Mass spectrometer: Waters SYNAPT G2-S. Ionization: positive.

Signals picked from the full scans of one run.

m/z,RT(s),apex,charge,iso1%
254.666,922,4.6e2,-,-
619.366,922,3.6e2,-,-
246.071,922,3.0e2,-,-
435.250,923,3.3e2,-,-
427.326,923,3.1e2,-,-
338.969,923,4.1e2,-,-
332.730,923,3.7e2,-,-
559.311,924,3.0e2,-,-
297.195,924,3.6e2,-,-
247.062,924,3.6e2,-,-
611.347,924,4.9e2,1,36
474.298,924,3.7e2,-,-
552.285,924,3.2e2,-,-
332.229,924,5.6e2,-,-
479.271,924,5.2e2,-,-
279.094,924,4.7e2,-,-
388.717,924,4.1e2,2,74
354.240,924,5.7e2,-,-
413.312,926,5.0e2,-,-
374.255,926,4.9e2,-,-
565.342,926,4.3e2,-,-
408.253,926,4.9e2,1,40
518.310,926,3.0e2,-,-
472.288,926,3.5e2,-,-
566.340,926,5.2e2,-,-
552.319,926,4.8e2,-,-
400.269,926,3.1e2,-,-
500.300,927,3.4e2,-,-
295.696,927,3.9e2,-,-
450.348,927,3.2e2,-,-
589.380,927,5.8e2,-,-
479.263,927,3.3e2,-,-
350.720,928,5.5e2,2,49
383.292,928,4.0e2,-,-
372.754,928,3.6e2,-,-
395.763,928,4.9e2,-,-
408.260,928,4.6e2,-,-
372.758,928,4.3e2,-,-
570.340,928,3.4e2,-,-
531.319,928,3.2e2,-,-
295.220,928,3.0e2,-,-
191.648,928,3.0e2,-,-
485.283,928,5.6e2,-,-
552.290,928,3.9e2,-,-
611.352,928,3.5e2,-,-
500.288,929,3.5e2,-,-
147.012,929,4.1e2,-,-
403.265,929,3.9e2,-,-
545.314,929,3.2e2,-,-
294.669,929,3.3e2,-,-
383.295,929,3.0e2,-,-
332.229,929,4.9e2,2,37
479.281,929,4.2e2,-,-
501.288,929,3.6e2,-,-
559.317,929,3.3e2,-,-
427.329,929,3.2e2,-,-
619.374,930,4.9e2,-,-
279.095,930,4.6e2,-,-
518.307,930,3.8e2,-,-
418.236,930,3.1e2,-,-
435.243,930,4.0e2,-,-
545.287,930,3.4e2,-,-
549.326,930,3.4e2,-,-
665.320,930,3.2e2,-,-
562.317,931,3.9e2,-,-
316.707,931,3.6e2,-,-
566.335,931,5.7e2,-,-
492.310,931,5.3e2,-,-
272.164,931,3.2e2,-,-
328.707,931,3.1e2,-,-
292.202,932,4.9e2,-,-
434.261,933,3.8e2,-,-
69.034,933,3.0e2,-,-
318.204,933,3.6e2,-,-
260.164,934,5.0e2,-,-
310.690,934,3.6e2,-,-
372.756,934,3.4e2,-,-
383.293,934,4.8e2,-,-
370.293,934,4.1e2,-,-
350.718,934,3.4e2,-,-
351.715,934,3.0e2,-,-
565.339,936,3.2e2,-,-
222.029,937,4.4e2,-,-
338.966,937,3.0e2,-,-
339.229,937,4.2e2,-,-
254.164,937,3.4e2,-,-
294.668,937,4.4e2,-,-
479.263,937,3.4e2,-,-
434.258,938,3.8e2,-,-
466.266,938,3.4e2,-,-
250.217,938,3.2e2,-,-
501.288,938,3.2e2,-,-
506.278,939,3.5e2,-,-
191.648,939,3.3e2,-,-
373.254,939,3.1e2,-,-
501.280,939,4.1e2,-,-
508.257,939,4.1e2,-,-
532.302,939,4.0e2,-,-
297.195,939,3.4e2,-,-
552.284,939,4.0e2,-,-
545.288,939,3.7e2,-,-
316.190,940,3.3e2,2,45
374.255,940,4.7e2,-,-
260.167,940,5.6e2,-,-
350.720,940,5.2e2,-,-
519.321,940,5.0e2,-,-
552.313,940,4.4e2,-,-
223.029,940,3.3e2,-,-
545.308,940,3.2e2,-,-
310.193,941,5.0e2,-,-
374.758,941,4.7e2,-,-
472.283,941,3.7e2,-,-
337.212,941,3.5e2,-,-
418.235,941,3.3e2,-,-
273.664,941,3.5e2,-,-
562.317,941,3.0e2,1,37
158.013,941,5.8e2,-,-
566.334,941,5.3e2,-,-
492.312,941,5.1e2,1,50
351.223,941,3.4e2,-,-
388.718,942,5.4e2,2,42
508.262,942,3.2e2,-,-
332.232,942,3.2e2,-,-
373.259,942,3.9e2,-,-
260.164,942,3.8e2,-,-
611.351,942,3.5e2,1,44
518.313,942,3.5e2,-,-
474.299,943,3.4e2,-,-
246.068,943,5.2e2,-,-
111.092,943,4.1e2,-,-
475.249,944,3.5e2,-,-
292.202,944,3.5e2,-,-
562.318,944,3.7e2,-,-
518.308,944,3.7e2,-,-
373.255,944,3.6e2,-,-
500.289,945,5.0e2,-,-
222.033,945,3.2e2,-,-
619.377,945,3.4e2,-,-
479.264,945,3.0e2,-,-
434.259,946,5.0e2,-,-
147.011,947,3.5e2,-,-
332.728,947,3.2e2,-,-
388.253,947,5.0e2,-,-
408.259,947,4.5e2,-,-
260.164,947,5.2e2,-,-
403.262,947,4.4e2,-,-
295.221,947,4.0e2,-,-
170.129,947,3.0e2,-,-
531.326,947,3.4e2,-,-
246.070,948,4.8e2,-,-
254.164,948,4.4e2,-,-
295.197,948,4.2e2,-,-
450.344,949,3.9e2,-,-
532.304,949,3.1e2,-,-
351.217,949,3.7e2,-,-
518.305,949,3.4e2,-,-
332.732,949,3.1e2,-,-
379.268,949,3.0e2,-,-
318.197,950,4.8e2,2,47
479.282,950,3.7e2,-,-
549.331,951,5.3e2,-,-
407.225,951,3.5e2,-,-
246.065,951,3.2e2,-,-
291.174,951,3.0e2,-,-
328.709,951,3.8e2,-,-
336.232,952,4.3e2,-,-
60.081,953,4.9e2,-,-
288.813,953,3.9e2,-,-
597.409,953,3.7e2,-,-
288.760,955,3.8e2,-,-
468.190,955,5.5e2,-,-
288.595,955,3.3e2,-,-
327.112,956,3.5e2,-,-
288.562,956,3.1e2,-,-
288.744,956,3.6e2,-,-
288.770,956,3.2e2,-,-
288.191,956,3.2e2,-,-
288.749,956,3.1e2,-,-
519.324,957,4.7e2,-,-
246.067,957,3.4e2,-,-
396.261,957,3.1e2,-,-
507.322,957,3.8e2,1,50
479.280,957,5.0e2,-,-
466.819,957,3.6e2,-,-
222.031,958,5.8e2,-,-
569.336,958,4.5e2,-,-
635.389,958,3.4e2,-,-
619.376,958,3.9e2,1,57
475.251,958,3.5e2,-,-
433.260,958,5.9e2,-,-
518.305,958,5.3e2,-,-
279.095,958,3.4e2,-,-
246.070,958,3.0e2,-,-
238.124,958,5.3e2,-,-
260.164,958,3.8e2,-,-
563.347,958,3.5e2,-,-
316.211,958,3.3e2,-,-
291.171,959,3.4e2,-,-
635.397,959,3.0e2,-,-
403.260,959,3.8e2,-,-
339.228,959,3.1e2,-,-
351.222,959,3.1e2,-,-
569.340,959,5.0e2,-,-
570.341,959,3.0e2,-,-
372.733,959,3.0e2,-,-
328.707,960,3.7e2,-,-
318.196,960,3.7e2,-,-
191.648,960,3.0e2,-,-
350.720,960,5.1e2,-,-
427.328,960,3.2e2,-,-
388.257,960,3.1e2,-,-
295.694,960,3.0e2,-,-
550.336,960,3.6e2,-,-
434.249,960,3.5e2,1,39
310.190,961,6.0e2,-,-
563.342,963,3.3e2,-,-
479.269,963,4.4e2,-,-
489.268,963,3.5e2,-,-
399.272,963,4.4e2,-,-
414.952,963,3.9e2,-,-
562.317,963,3.6e2,-,-
589.373,964,4.4e2,-,-
294.670,964,3.2e2,-,-
169.120,964,3.0e2,-,-
254.165,964,5.6e2,-,-
464.249,964,4.4e2,-,-
501.284,964,3.8e2,-,-
373.259,965,4.3e2,-,-
473.328,965,3.4e2,2,65
518.309,965,3.2e2,-,-
388.719,965,5.0e2,-,-
407.259,965,5.0e2,-,-
589.384,965,5.1e2,-,-
499.288,965,4.2e2,-,-
369.288,965,3.0e2,-,-
291.172,965,3.0e2,-,-
310.691,965,3.0e2,-,-
147.011,965,4.0e2,-,-
229.143,966,3.6e2,-,-
485.278,966,3.2e2,-,-
466.314,967,3.7e2,-,-
479.283,967,3.6e2,-,-
411.223,967,3.1e2,-,-
562.322,967,3.2e2,-,-
544.310,967,3.6e2,-,-
566.341,967,3.0e2,-,-
635.394,968,3.0e2,-,-
295.222,968,3.7e2,-,-
332.730,969,4.4e2,2,31
473.824,969,3.5e2,-,-
396.265,969,4.0e2,-,-
260.164,969,3.3e2,-,-
546.315,969,3.1e2,-,-
373.255,969,3.5e2,-,-
418.237,970,3.1e2,-,-
351.218,970,4.5e2,2,39
563.347,970,4.9e2,-,-
273.062,971,4.1e2,-,-
403.265,971,3.8e2,-,-
389.216,971,3.1e2,-,-
232.990,971,3.0e2,-,-
591.379,972,3.1e2,-,-
501.282,972,5.7e2,-,-
318.200,972,4.6e2,-,-
473.320,972,5.5e2,-,-
475.247,972,3.3e2,-,-
545.336,972,3.4e2,-,-
383.293,972,5.5e2,-,-
373.257,972,4.3e2,-,-
434.235,973,3.9e2,-,-
551.325,973,3.1e2,-,-
403.259,973,3.1e2,-,-
407.225,973,3.9e2,-,-
310.192,973,3.2e2,-,-
414.953,973,3.2e2,-,-
328.707,973,4.3e2,-,-
279.093,974,4.0e2,-,-
485.281,974,3.8e2,-,-
544.306,974,5.1e2,-,-
474.298,974,3.1e2,-,-
507.317,974,3.2e2,-,-
351.215,974,4.0e2,-,-
450.821,974,3.8e2,-,-
532.322,974,3.7e2,-,-
435.243,974,3.4e2,-,-
550.323,977,4.8e2,-,-
185.166,978,3.6e2,-,-
346.311,978,3.4e2,-,-
374.761,978,3.2e2,-,-
388.718,978,4.7e2,2,58
295.195,978,6.1e2,-,-
463.253,978,4.3e2,-,-
396.264,978,5.5e2,-,-
388.754,978,3.5e2,-,-
533.312,978,3.0e2,-,-
332.728,978,5.9e2,2,48
410.291,979,4.7e2,2,37
481.321,980,3.6e2,-,-
463.241,980,3.1e2,-,-
551.319,980,3.5e2,-,-
254.164,980,3.5e2,-,-
550.336,981,4.4e2,-,-
295.195,981,4.3e2,-,-
350.721,981,3.4e2,-,-
390.215,981,4.0e2,-,-
507.318,981,3.4e2,-,-
273.062,981,4.5e2,-,-
191.648,981,3.4e2,-,-
506.273,981,3.1e2,-,-
519.327,982,3.1e2,-,-
550.321,982,6.1e2,-,-
394.305,982,3.6e2,-,-
375.258,983,3.0e2,-,-
388.756,983,4.1e2,-,-
475.248,983,4.1e2,-,-
450.818,983,3.9e2,-,-
466.316,983,3.8e2,2,71
532.302,983,4.1e2,-,-
634.392,983,4.0e2,-,-
383.293,983,5.6e2,-,-
394.309,983,3.3e2,-,-
296.194,983,5.0e2,2,52
501.287,984,3.8e2,-,-
532.309,984,5.8e2,-,-
396.263,984,4.4e2,-,-
379.269,984,3.6e2,-,-
589.376,984,3.0e2,-,-
373.258,984,4.7e2,-,-
563.347,985,5.4e2,-,-
388.755,985,3.7e2,-,-
550.332,985,4.9e2,-,-
479.261,985,3.1e2,-,-
546.319,985,4.7e2,-,-
532.307,985,4.4e2,-,-
407.222,985,4.2e2,-,-
499.287,985,3.8e2,-,-
389.216,985,3.1e2,-,-
393.106,985,3.0e2,-,-
479.272,985,4.6e2,-,-
562.316,985,3.4e2,-,-
374.758,986,5.6e2,-,-
313.127,986,5.5e2,-,-
350.722,986,4.7e2,-,-
544.309,986,4.4e2,1,34
501.281,986,3.6e2,-,-
500.297,986,3.3e2,-,-
310.190,986,3.4e2,-,-
328.706,986,3.3e2,-,-
295.221,986,3.8e2,-,-
279.094,986,3.4e2,-,-
351.216,988,3.0e2,-,-
410.291,988,5.2e2,-,-
475.247,988,3.3e2,-,-
399.266,988,3.0e2,-,-
544.304,989,4.3e2,1,31
388.758,989,4.6e2,-,-
102.969,989,3.8e2,-,-
564.349,989,3.1e2,-,-
414.956,991,3.8e2,-,-
532.318,991,3.3e2,-,-
450.819,991,5.0e2,-,-
589.380,991,3.7e2,-,-
452.319,992,3.8e2,2,54
295.220,993,3.3e2,-,-
433.260,993,5.5e2,-,-
519.321,993,5.0e2,-,-
451.320,993,4.2e2,-,-
257.969,993,4.1e2,-,-
254.165,993,3.6e2,-,-
383.296,993,5.6e2,-,-
495.356,993,4.2e2,-,-
346.312,993,4.1e2,-,-
545.337,994,4.7e2,-,-
466.312,994,4.3e2,-,-
262.984,994,3.3e2,-,-
546.311,994,3.4e2,-,-
379.269,994,3.0e2,-,-
550.316,994,5.9e2,-,-
99.980,994,3.2e2,-,-
191.649,994,3.1e2,-,-
389.257,994,4.8e2,-,-
170.129,994,4.3e2,-,-
633.394,994,3.2e2,-,-
351.213,994,3.1e2,-,-
532.302,994,3.0e2,-,-
532.307,995,4.6e2,-,-
399.273,995,3.9e2,-,-
295.222,995,5.8e2,-,-
273.063,995,3.2e2,-,-
519.321,995,3.5e2,-,-
489.269,995,3.0e2,-,-
147.012,996,4.2e2,-,-
532.926,996,3.2e2,-,-
346.310,996,3.0e2,-,-
433.256,996,6.1e2,-,-
506.275,996,3.5e2,-,-
296.196,996,3.3e2,-,-
388.259,996,5.5e2,-,-
507.321,996,3.5e2,-,-
544.304,996,5.4e2,-,-
